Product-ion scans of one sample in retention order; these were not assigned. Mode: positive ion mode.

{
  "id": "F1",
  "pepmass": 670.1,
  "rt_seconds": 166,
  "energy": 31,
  "mass": [559.3, 590.1, 596.2, 602.0, 608.7, 624.3, 631.9, 636.4, 644.5, 654.8, 655.6, 656.5, 658.1, 660.7],
  "i": [22, 21, 100, 18, 7, 13, 7, 10, 9, 8, 7, 14, 22, 12]
}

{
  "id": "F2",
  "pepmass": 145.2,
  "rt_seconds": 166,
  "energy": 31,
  "mass": [85.1, 86.1, 103.1, 127.1],
  "i": [100, 6, 5, 42]
}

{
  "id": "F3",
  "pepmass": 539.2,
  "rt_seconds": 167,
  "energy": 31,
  "mass": [377.2],
  "i": [100]
}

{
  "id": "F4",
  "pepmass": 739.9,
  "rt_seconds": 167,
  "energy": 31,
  "mass": [235.2, 263.2, 644.5, 645.1, 663.9, 665.6, 669.8, 674.3, 675.1, 681.5, 682.2, 687.5, 699.5, 701.5],
  "i": [26, 21, 53, 57, 16, 12, 19, 100, 11, 41, 20, 20, 7, 11]
}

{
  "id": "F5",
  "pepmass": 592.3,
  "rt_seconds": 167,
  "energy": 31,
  "mass": [235.2, 263.1, 426.1, 434.8, 448.6, 449.2, 483.9, 504.0, 511.5, 513.0, 516.0, 552.7, 566.9, 569.4],
  "i": [23, 21, 8, 8, 12, 9, 100, 14, 29, 10, 11, 7, 13, 6]
}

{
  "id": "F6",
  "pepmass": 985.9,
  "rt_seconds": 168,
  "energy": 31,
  "mass": [664.1, 853.4, 888.9, 892.9, 898.4, 899.1, 928.0, 928.7, 934.3, 940.3, 966.3, 967.1, 967.8, 973.9],
  "i": [21, 12, 14, 15, 33, 11, 15, 18, 81, 13, 100, 16, 22, 28]
}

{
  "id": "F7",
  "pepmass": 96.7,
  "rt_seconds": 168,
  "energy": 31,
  "mass": [54.9, 67.1, 68.2, 69.1, 79.2],
  "i": [37, 6, 18, 100, 44]
}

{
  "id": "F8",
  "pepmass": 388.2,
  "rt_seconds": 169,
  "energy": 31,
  "mass": [371.2],
  "i": [100]
}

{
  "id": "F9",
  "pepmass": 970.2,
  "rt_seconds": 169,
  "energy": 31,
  "mass": [916.8, 926.2, 929.4, 930.1, 938.1, 939.9, 940.7, 944.0, 947.2, 948.0, 954.2, 956.4, 957.5, 959.6],
  "i": [19, 28, 41, 25, 16, 22, 28, 100, 19, 15, 16, 21, 19, 24]
}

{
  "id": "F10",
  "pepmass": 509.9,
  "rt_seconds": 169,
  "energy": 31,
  "mass": [177.1, 205.1, 206.1, 333.1, 449.3, 454.5, 455.5, 458.8, 495.5, 496.9, 501.1],
  "i": [28, 23, 6, 19, 8, 98, 4, 100, 8, 4, 14]
}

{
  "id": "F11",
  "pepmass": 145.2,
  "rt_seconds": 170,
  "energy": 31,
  "mass": [85.1, 86.1, 103.1, 127.1],
  "i": [100, 6, 5, 47]
}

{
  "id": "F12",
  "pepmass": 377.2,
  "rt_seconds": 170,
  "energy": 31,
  "mass": [243.1, 244.1, 359.2],
  "i": [100, 12, 14]
}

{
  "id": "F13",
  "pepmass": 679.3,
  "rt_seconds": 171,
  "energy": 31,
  "mass": [333.2, 550.1, 562.6, 568.7, 599.5, 600.3, 605.0, 605.7, 611.2, 633.6, 667.7],
  "i": [7, 11, 5, 24, 17, 4, 8, 100, 13, 7, 12]
}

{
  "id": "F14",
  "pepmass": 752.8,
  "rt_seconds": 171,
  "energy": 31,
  "mass": [599.0, 644.6, 662.3, 686.8, 695.2, 697.2, 707.9, 714.5, 721.7, 734.5, 735.6, 738.5, 739.6, 742.0],
  "i": [51, 63, 72, 68, 58, 72, 68, 48, 83, 100, 52, 47, 55, 49]
}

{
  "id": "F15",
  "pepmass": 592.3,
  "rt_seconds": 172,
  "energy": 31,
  "mass": [245.1, 416.2, 484.0, 526.9, 530.8, 531.5, 553.3, 558.2, 559.4, 563.2, 576.9, 578.5, 579.3, 583.5],
  "i": [18, 6, 5, 9, 6, 30, 6, 5, 100, 10, 18, 6, 22, 42]
}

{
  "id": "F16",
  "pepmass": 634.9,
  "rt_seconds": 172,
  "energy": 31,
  "mass": [483.8, 547.0, 553.2, 559.3, 569.1, 588.0, 592.3, 596.2, 602.0, 605.5, 610.2, 621.5, 623.5, 625.9],
  "i": [37, 10, 19, 100, 20, 38, 29, 62, 31, 11, 16, 11, 11, 22]
}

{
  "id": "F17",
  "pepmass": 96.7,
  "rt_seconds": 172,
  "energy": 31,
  "mass": [55.4, 69.1, 70.0, 78.7, 79.3, 88.1],
  "i": [4, 100, 4, 18, 63, 14]
}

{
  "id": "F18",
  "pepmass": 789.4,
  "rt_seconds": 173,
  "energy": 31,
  "mass": [563.1, 673.3, 674.2, 691.3, 702.2, 708.1, 725.2, 743.8, 745.1, 745.8, 750.9, 760.6, 777.5, 778.2],
  "i": [19, 19, 27, 28, 22, 82, 29, 54, 38, 18, 41, 18, 100, 51]
}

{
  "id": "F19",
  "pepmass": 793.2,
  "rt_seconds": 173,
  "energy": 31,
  "mass": [377.1, 448.1, 476.2, 644.7, 681.5, 687.3, 735.8, 736.8, 739.7, 740.3, 754.9, 755.6, 774.0, 781.6],
  "i": [47, 29, 20, 98, 46, 26, 26, 22, 78, 31, 23, 100, 22, 21]
}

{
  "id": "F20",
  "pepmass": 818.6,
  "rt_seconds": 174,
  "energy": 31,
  "mass": [478.2, 559.2, 577.3, 644.4, 645.0, 681.5, 688.0, 736.6, 755.5, 764.2, 768.1, 768.7, 793.3, 794.0],
  "i": [22, 35, 25, 37, 83, 34, 19, 26, 100, 21, 99, 100, 72, 62]
}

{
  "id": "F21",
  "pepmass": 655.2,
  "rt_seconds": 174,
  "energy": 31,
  "mass": [478.2, 483.9, 511.6, 552.6, 559.2, 560.3, 566.9, 577.2, 595.4, 614.7, 627.7, 630.2, 644.2, 644.8],
  "i": [6, 12, 5, 6, 7, 5, 6, 6, 6, 8, 6, 5, 5, 100]
}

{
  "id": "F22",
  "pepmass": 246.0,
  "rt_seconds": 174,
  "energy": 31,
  "mass": [199.0, 200.0, 201.1, 228.9],
  "i": [9, 100, 7, 12]
}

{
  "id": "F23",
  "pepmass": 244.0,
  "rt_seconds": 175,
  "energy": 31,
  "mass": [198.0, 199.1, 226.9],
  "i": [100, 6, 10]
}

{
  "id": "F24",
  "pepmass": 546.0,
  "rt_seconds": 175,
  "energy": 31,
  "mass": [173.2, 476.6, 478.0, 483.9, 499.0, 502.6, 509.6, 511.5, 515.9, 518.4, 521.9, 525.3, 532.5, 536.2],
  "i": [14, 32, 19, 100, 15, 12, 16, 76, 61, 11, 45, 23, 32, 83]
}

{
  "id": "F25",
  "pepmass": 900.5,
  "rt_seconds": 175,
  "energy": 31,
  "mass": [725.1, 789.5, 807.4, 812.9, 813.6, 829.2, 838.1, 838.8, 845.5, 855.2, 884.5, 885.3, 888.7, 889.6],
  "i": [22, 20, 30, 66, 28, 28, 100, 91, 20, 27, 19, 18, 65, 21]
}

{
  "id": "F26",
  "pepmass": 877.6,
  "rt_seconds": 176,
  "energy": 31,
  "mass": [518.0, 649.6, 665.5, 693.4, 699.1, 717.0, 726.6, 791.7, 824.7, 830.7, 832.6, 833.4, 840.8, 852.8],
  "i": [33, 22, 27, 67, 24, 32, 100, 74, 41, 32, 27, 22, 45, 23]
}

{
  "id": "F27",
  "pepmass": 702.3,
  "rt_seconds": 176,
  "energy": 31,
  "mass": [518.1, 567.5, 649.3, 650.1, 657.9, 664.4, 665.1, 665.8, 678.6, 682.4, 683.9, 687.5, 689.7, 693.1],
  "i": [9, 5, 5, 7, 4, 6, 49, 100, 6, 15, 14, 5, 4, 7]
}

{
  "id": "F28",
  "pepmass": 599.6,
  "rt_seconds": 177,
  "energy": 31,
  "mass": [217.1, 245.0, 341.0, 416.2, 538.4, 539.1, 546.1, 562.2, 563.2, 566.5, 568.7, 580.0, 586.2, 590.5],
  "i": [9, 21, 6, 7, 22, 4, 5, 4, 12, 7, 100, 6, 41, 40]
}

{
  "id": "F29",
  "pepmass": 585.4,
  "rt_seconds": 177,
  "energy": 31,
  "mass": [345.7, 433.5, 444.1, 466.3, 500.0, 518.1, 519.1, 520.3, 533.6, 536.9, 538.1, 541.3, 545.1, 567.3],
  "i": [17, 11, 21, 15, 9, 100, 15, 25, 11, 19, 44, 9, 33, 10]
}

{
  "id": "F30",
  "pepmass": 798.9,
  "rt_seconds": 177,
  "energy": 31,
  "mass": [563.1, 606.6, 674.2, 691.2, 711.3, 717.3, 739.2, 752.9, 754.3, 760.8, 764.0, 783.6, 786.6, 787.4],
  "i": [21, 28, 28, 29, 35, 86, 33, 46, 43, 29, 19, 22, 55, 100]
}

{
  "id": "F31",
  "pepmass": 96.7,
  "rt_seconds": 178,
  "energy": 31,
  "mass": [54.9, 56.4, 67.0, 69.1, 79.1],
  "i": [18, 11, 20, 100, 100]
}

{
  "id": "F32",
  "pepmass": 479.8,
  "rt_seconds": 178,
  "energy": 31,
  "mass": [245.1, 259.6, 268.2, 282.2, 332.2, 337.5, 338.2, 346.2, 416.2, 426.8, 449.4, 454.5, 458.6, 469.1],
  "i": [6, 5, 9, 6, 4, 18, 4, 56, 13, 100, 5, 9, 7, 6]
}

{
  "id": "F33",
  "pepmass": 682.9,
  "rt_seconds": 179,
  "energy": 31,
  "mass": [235.2, 263.1, 449.3, 493.2, 562.9, 568.7, 578.2, 605.6, 611.2, 612.2, 612.9, 617.2, 660.3, 673.5],
  "i": [68, 51, 16, 20, 19, 100, 17, 49, 25, 22, 21, 45, 23, 19]
}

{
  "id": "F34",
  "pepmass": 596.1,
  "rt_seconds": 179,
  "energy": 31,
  "mass": [217.1, 245.0, 416.2, 489.0, 528.3, 530.3, 535.0, 546.2, 558.1, 562.5, 563.6, 564.3, 582.7, 587.0],
  "i": [13, 29, 10, 7, 8, 11, 45, 8, 15, 7, 79, 100, 50, 64]
}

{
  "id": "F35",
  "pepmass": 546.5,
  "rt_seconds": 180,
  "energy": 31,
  "mass": [235.1, 263.0, 426.0, 426.8, 435.0, 440.1, 448.6, 449.3, 458.6, 495.6, 504.1, 509.8, 512.8, 534.3],
  "i": [71, 75, 51, 100, 31, 51, 40, 50, 22, 72, 73, 42, 64, 24]
}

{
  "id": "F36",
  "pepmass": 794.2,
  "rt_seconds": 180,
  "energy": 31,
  "mass": [543.0, 546.2, 563.2, 674.4, 691.2, 712.7, 732.6, 742.5, 748.4, 749.7, 755.6, 776.5, 782.0, 782.6],
  "i": [31, 25, 27, 37, 25, 97, 29, 24, 37, 56, 49, 44, 91, 100]
}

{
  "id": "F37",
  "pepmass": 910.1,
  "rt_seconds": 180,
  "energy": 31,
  "mass": [550.2, 739.1, 792.7, 798.7, 816.5, 822.4, 823.0, 843.7, 852.0, 852.8, 858.2, 864.1, 898.2, 899.0],
  "i": [18, 16, 11, 22, 54, 67, 30, 29, 95, 100, 14, 29, 74, 17]
}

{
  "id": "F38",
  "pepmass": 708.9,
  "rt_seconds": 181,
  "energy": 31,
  "mass": [220.0, 237.2, 336.3, 495.3, 496.3, 578.3, 594.3, 659.2, 665.1, 671.0, 675.7, 679.3, 693.4, 696.8],
  "i": [13, 53, 43, 100, 22, 27, 18, 23, 50, 16, 81, 20, 12, 24]
}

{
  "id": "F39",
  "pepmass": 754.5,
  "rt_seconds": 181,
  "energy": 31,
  "mass": [377.3, 478.2, 559.2, 560.4, 577.2, 596.1, 602.1, 669.9, 670.5, 699.9, 704.3, 708.1, 739.1, 745.5],
  "i": [10, 18, 70, 13, 20, 14, 10, 23, 13, 13, 100, 43, 15, 12]
}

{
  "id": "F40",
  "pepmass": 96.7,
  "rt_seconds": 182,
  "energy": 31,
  "mass": [55.1, 68.3, 69.1, 79.1],
  "i": [28, 29, 88, 100]
}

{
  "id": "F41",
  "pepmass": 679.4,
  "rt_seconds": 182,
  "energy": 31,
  "mass": [235.1, 263.0, 488.5, 558.4, 564.0, 578.4, 600.5, 601.3, 606.8, 609.2, 613.7, 655.6, 667.9, 668.7],
  "i": [43, 39, 18, 16, 100, 15, 43, 17, 16, 26, 59, 20, 10, 17]
}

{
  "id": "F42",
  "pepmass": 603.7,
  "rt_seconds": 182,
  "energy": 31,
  "mass": [488.4, 531.4, 532.4, 559.3, 560.1, 563.6, 577.3, 578.3, 583.7, 588.2, 590.2, 591.0, 592.6, 595.9],
  "i": [7, 21, 8, 100, 26, 10, 16, 8, 10, 26, 33, 8, 27, 9]
}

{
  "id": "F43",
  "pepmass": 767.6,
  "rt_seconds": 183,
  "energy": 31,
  "mass": [521.1, 570.2, 606.0, 644.4, 645.1, 674.3, 681.9, 687.3, 728.0, 736.3, 737.1, 752.0, 755.6, 756.4],
  "i": [26, 19, 18, 23, 32, 42, 28, 23, 23, 38, 20, 25, 96, 100]
}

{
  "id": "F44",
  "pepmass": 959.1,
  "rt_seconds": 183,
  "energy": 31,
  "mass": [664.3, 776.0, 793.4, 874.8, 877.5, 887.1, 888.4, 898.6, 916.3, 919.8, 920.6, 931.7, 942.7, 946.2],
  "i": [35, 36, 39, 58, 39, 38, 68, 76, 39, 70, 100, 39, 67, 45]
}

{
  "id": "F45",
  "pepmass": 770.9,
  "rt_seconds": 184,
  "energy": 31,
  "mass": [608.4, 649.6, 684.1, 693.4, 694.6, 699.1, 716.9, 717.6, 720.4, 724.3, 726.5, 727.6, 745.9],
  "i": [13, 6, 5, 39, 6, 6, 20, 8, 8, 10, 100, 6, 5]
}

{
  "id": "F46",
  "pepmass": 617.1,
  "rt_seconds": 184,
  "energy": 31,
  "mass": [304.8, 354.5, 394.3, 395.2, 412.2, 569.2, 593.9, 607.4, 608.4, 609.5],
  "i": [100, 6, 5, 7, 5, 6, 6, 5, 69, 14]
}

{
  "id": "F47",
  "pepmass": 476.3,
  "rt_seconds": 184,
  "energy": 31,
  "mass": [459.2],
  "i": [100]
}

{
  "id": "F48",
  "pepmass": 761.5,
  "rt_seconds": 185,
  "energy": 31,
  "mass": [478.2, 559.3, 560.3, 568.7, 577.3, 605.3, 606.0, 630.2, 679.2, 706.8, 711.1, 711.9, 717.5, 748.4],
  "i": [24, 25, 16, 65, 19, 12, 13, 17, 32, 17, 100, 32, 56, 24]
}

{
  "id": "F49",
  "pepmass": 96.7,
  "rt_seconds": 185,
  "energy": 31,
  "mass": [55.2, 67.1, 69.1, 79.0, 96.8],
  "i": [85, 51, 100, 95, 26]
}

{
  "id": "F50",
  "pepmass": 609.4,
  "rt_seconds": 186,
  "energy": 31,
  "mass": [201.1, 478.1, 495.5, 532.4, 538.5, 559.2, 560.1, 565.5, 566.3, 568.7, 570.6, 577.2, 595.1, 599.6],
  "i": [6, 7, 7, 8, 14, 11, 9, 7, 7, 100, 7, 19, 24, 39]
}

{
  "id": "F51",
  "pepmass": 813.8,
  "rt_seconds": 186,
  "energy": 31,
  "mass": [537.6, 649.6, 693.5, 699.1, 716.7, 717.3, 721.0, 726.1, 726.7, 766.3, 767.2, 778.6, 788.5, 791.4],
  "i": [10, 8, 68, 13, 11, 26, 9, 57, 100, 16, 15, 22, 8, 67]
}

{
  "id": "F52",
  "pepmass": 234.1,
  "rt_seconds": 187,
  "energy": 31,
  "mass": [217.1],
  "i": [100]
}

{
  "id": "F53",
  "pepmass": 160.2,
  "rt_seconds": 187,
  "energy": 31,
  "mass": [114.2],
  "i": [100]
}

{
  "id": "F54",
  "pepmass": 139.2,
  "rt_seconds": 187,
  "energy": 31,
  "mass": [81.2, 83.2, 93.2, 95.2, 107.1, 110.4, 111.2, 112.2, 121.1, 139.2],
  "i": [7, 7, 5, 5, 12, 8, 45, 5, 100, 56]
}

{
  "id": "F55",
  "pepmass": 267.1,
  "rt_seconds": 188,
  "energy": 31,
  "mass": [207.1, 208.1, 225.1, 226.2, 249.1, 250.1],
  "i": [6, 24, 100, 6, 29, 18]
}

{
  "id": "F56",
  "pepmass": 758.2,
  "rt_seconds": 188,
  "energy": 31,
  "mass": [478.3, 559.2, 560.2, 564.0, 577.2, 600.8, 606.7, 630.3, 674.6, 707.7, 712.6, 713.3, 744.1, 745.2],
  "i": [23, 32, 13, 76, 16, 18, 14, 13, 29, 100, 32, 20, 22, 11]
}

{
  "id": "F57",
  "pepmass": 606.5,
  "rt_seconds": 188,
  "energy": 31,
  "mass": [478.1, 492.2, 532.4, 534.8, 559.2, 563.3, 564.1, 567.1, 577.2, 578.3, 587.3, 591.8, 595.1, 595.9],
  "i": [10, 14, 8, 19, 15, 23, 100, 8, 19, 9, 12, 31, 40, 17]
}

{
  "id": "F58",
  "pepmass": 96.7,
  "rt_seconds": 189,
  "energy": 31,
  "mass": [55.1, 56.4, 69.1, 79.1, 97.1],
  "i": [62, 5, 100, 82, 21]
}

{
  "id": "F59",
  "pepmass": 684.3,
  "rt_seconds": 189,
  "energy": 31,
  "mass": [483.9, 511.5, 552.6, 567.1, 595.5, 606.4, 607.3, 625.2, 644.8, 656.3, 669.3, 670.0, 674.1],
  "i": [13, 5, 4, 5, 6, 5, 4, 4, 100, 6, 5, 19, 20]
}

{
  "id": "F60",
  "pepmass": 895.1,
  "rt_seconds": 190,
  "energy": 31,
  "mass": [596.5, 745.4, 763.4, 813.3, 815.9, 829.2, 838.3, 839.2, 845.6, 856.0, 860.3, 877.6, 878.5, 879.6],
  "i": [6, 10, 8, 15, 7, 17, 100, 28, 8, 7, 9, 8, 8, 7]
}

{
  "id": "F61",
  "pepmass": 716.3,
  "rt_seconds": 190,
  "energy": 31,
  "mass": [512.0, 521.0, 556.5, 559.3, 570.4, 597.3, 605.9, 610.1, 651.0, 663.6, 669.6, 670.3, 701.9, 702.6],
  "i": [22, 56, 36, 22, 100, 25, 45, 43, 36, 40, 31, 88, 33, 27]
}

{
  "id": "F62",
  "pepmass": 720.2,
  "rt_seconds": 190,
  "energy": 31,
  "mass": [478.2, 513.6, 550.6, 556.2, 559.2, 560.3, 577.1, 624.3, 630.2, 648.2, 662.4, 670.0, 705.1, 706.0],
  "i": [19, 50, 17, 14, 27, 14, 18, 14, 14, 14, 44, 100, 22, 14]
}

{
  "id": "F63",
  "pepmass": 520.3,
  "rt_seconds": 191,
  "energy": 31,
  "mass": [503.2],
  "i": [100]
}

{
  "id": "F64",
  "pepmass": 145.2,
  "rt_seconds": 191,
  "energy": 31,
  "mass": [85.1, 86.1, 103.2, 127.0],
  "i": [100, 7, 5, 43]
}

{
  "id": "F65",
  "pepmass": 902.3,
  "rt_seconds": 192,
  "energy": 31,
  "mass": [520.9, 605.6, 739.2, 763.4, 798.6, 799.3, 822.5, 843.7, 852.3, 853.2, 855.4, 877.5, 878.6, 888.9],
  "i": [7, 8, 6, 8, 6, 6, 10, 9, 100, 28, 7, 9, 12, 10]
}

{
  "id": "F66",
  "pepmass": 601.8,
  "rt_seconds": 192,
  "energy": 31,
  "mass": [426.8, 495.7, 509.9, 520.9, 538.4, 542.7, 562.0, 565.8, 568.7, 570.3, 571.1, 576.7, 582.4, 586.1],
  "i": [10, 5, 6, 19, 10, 8, 19, 29, 100, 18, 21, 16, 6, 7]
}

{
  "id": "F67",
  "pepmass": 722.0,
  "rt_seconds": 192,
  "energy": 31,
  "mass": [520.8, 556.5, 562.2, 568.5, 570.2, 571.0, 606.0, 611.2, 617.1, 642.0, 660.5, 664.1, 679.5, 711.5],
  "i": [44, 25, 26, 22, 70, 44, 54, 25, 43, 36, 39, 25, 100, 54]
}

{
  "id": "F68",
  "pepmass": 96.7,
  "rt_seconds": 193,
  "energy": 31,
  "mass": [55.0, 68.1, 69.1, 79.1],
  "i": [27, 5, 100, 42]
}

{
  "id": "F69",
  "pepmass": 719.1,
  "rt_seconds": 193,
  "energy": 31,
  "mass": [521.0, 562.0, 570.5, 600.9, 606.0, 609.2, 613.9, 638.3, 655.6, 663.9, 674.6, 675.3, 707.0, 707.8],
  "i": [54, 28, 100, 27, 36, 28, 33, 34, 44, 28, 71, 45, 48, 33]
}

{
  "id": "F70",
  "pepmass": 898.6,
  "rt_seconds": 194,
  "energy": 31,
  "mass": [520.8, 750.0, 763.4, 776.3, 817.8, 836.6, 845.3, 846.2, 859.6, 864.1, 877.6, 878.5, 885.5, 887.0],
  "i": [8, 9, 10, 7, 13, 9, 100, 26, 6, 8, 8, 11, 8, 6]
}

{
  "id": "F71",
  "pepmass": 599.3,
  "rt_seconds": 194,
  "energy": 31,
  "mass": [423.4, 430.6, 439.5, 512.1, 521.0, 542.7, 562.1, 562.8, 564.1, 566.7, 570.3, 571.0, 576.6, 577.2],
  "i": [8, 6, 8, 6, 18, 7, 10, 27, 100, 7, 22, 13, 8, 10]
}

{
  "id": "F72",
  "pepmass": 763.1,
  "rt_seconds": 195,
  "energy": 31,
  "mass": [520.8, 521.4, 561.6, 570.4, 573.6, 606.0, 663.5, 669.8, 686.4, 690.9, 714.9, 724.0, 728.0, 739.7],
  "i": [6, 6, 6, 9, 10, 6, 6, 5, 5, 34, 5, 100, 8, 13]
}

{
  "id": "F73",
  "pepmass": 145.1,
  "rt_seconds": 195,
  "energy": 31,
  "mass": [85.1, 86.1, 103.2, 127.0],
  "i": [100, 7, 5, 44]
}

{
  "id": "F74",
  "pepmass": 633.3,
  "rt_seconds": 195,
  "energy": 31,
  "mass": [531.4, 559.3, 588.1, 592.5, 596.0, 596.7, 602.0, 605.7, 606.4, 607.2, 608.2, 609.9, 610.5, 622.6],
  "i": [20, 100, 39, 22, 24, 27, 95, 63, 28, 29, 19, 36, 27, 22]
}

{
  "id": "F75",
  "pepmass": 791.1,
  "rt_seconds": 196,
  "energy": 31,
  "mass": [559.3, 596.1, 607.3, 670.1, 706.4, 707.6, 708.5, 724.4, 725.3, 729.1, 745.4, 750.9, 777.5, 778.4],
  "i": [100, 31, 29, 34, 41, 71, 44, 51, 27, 47, 29, 48, 54, 31]
}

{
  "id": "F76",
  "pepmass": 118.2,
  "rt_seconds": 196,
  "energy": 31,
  "mass": [72.1],
  "i": [100]
}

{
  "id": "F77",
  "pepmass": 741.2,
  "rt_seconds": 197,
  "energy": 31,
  "mass": [515.3, 548.2, 619.1, 623.8, 632.8, 633.5, 660.6, 668.6, 673.5, 677.3, 678.3, 682.3, 683.1, 687.3],
  "i": [27, 24, 32, 20, 38, 23, 28, 100, 96, 58, 18, 88, 56, 23]
}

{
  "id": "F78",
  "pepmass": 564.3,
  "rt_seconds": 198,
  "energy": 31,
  "mass": [547.2],
  "i": [100]
}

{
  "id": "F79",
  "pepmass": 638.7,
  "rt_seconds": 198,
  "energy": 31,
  "mass": [538.4, 568.4, 569.0, 595.0, 599.5, 605.1, 605.8, 606.9, 608.2, 611.4, 612.9, 617.2, 625.2, 628.0],
  "i": [26, 64, 52, 37, 17, 20, 56, 27, 31, 100, 72, 78, 35, 23]
}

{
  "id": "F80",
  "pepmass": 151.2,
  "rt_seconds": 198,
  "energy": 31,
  "mass": [123.1, 124.1],
  "i": [100, 31]
}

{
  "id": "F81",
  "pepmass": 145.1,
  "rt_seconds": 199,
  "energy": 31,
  "mass": [85.1, 86.1, 103.1, 127.0],
  "i": [100, 6, 4, 41]
}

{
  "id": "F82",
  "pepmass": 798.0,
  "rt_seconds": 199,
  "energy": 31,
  "mass": [568.7, 605.5, 607.3, 608.3, 625.3, 679.0, 706.2, 707.2, 717.8, 724.3, 736.3, 754.7, 760.4, 784.6],
  "i": [100, 94, 51, 40, 40, 52, 47, 38, 40, 44, 45, 43, 87, 53]
}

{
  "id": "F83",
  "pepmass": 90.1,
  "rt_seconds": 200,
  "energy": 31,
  "mass": [61.5, 62.1, 72.1, 73.2],
  "i": [13, 22, 100, 9]
}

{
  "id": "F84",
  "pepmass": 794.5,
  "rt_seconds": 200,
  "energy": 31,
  "mass": [558.1, 563.6, 564.3, 607.3, 625.3, 706.3, 707.3, 712.8, 724.4, 732.3, 749.7, 755.5, 781.2, 782.5],
  "i": [52, 61, 77, 59, 54, 64, 63, 92, 65, 71, 53, 100, 71, 55]
}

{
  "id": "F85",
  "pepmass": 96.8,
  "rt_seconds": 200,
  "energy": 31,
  "mass": [55.1, 67.2, 68.2, 69.2, 79.1, 80.1, 97.1],
  "i": [56, 14, 5, 100, 69, 6, 21]
}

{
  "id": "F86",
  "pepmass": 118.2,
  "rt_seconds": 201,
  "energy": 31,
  "mass": [72.1],
  "i": [100]
}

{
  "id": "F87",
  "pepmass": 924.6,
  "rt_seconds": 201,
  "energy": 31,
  "mass": [569.3, 599.4, 686.3, 687.4, 766.8, 802.6, 807.4, 808.0, 816.6, 852.2, 856.9, 857.6, 866.1, 900.3],
  "i": [6, 21, 38, 9, 7, 10, 10, 16, 100, 7, 11, 13, 100, 10]
}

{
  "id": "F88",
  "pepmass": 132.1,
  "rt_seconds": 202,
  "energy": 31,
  "mass": [86.1],
  "i": [100]
}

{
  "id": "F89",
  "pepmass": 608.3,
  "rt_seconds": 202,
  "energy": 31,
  "mass": [591.2],
  "i": [100]
}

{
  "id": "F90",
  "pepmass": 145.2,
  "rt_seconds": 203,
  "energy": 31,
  "mass": [85.1, 86.1, 103.1, 127.1],
  "i": [100, 7, 5, 44]
}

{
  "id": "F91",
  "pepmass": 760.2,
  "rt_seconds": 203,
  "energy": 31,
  "mass": [333.1, 387.2, 583.3, 584.5, 594.1, 594.9, 649.2, 658.1, 696.4, 701.6, 702.5, 741.8, 742.6, 751.2],
  "i": [17, 61, 67, 26, 88, 15, 38, 35, 17, 100, 15, 15, 26, 26]
}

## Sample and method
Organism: Rattus norvegicus
MS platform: Thermo Q Exactive Orbitrap
Method: positive mode, reversed phase C18-PFP
Material: brain tissue
This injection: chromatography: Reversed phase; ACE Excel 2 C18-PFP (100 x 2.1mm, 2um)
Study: Cocaine administration and withdrawal
Accession: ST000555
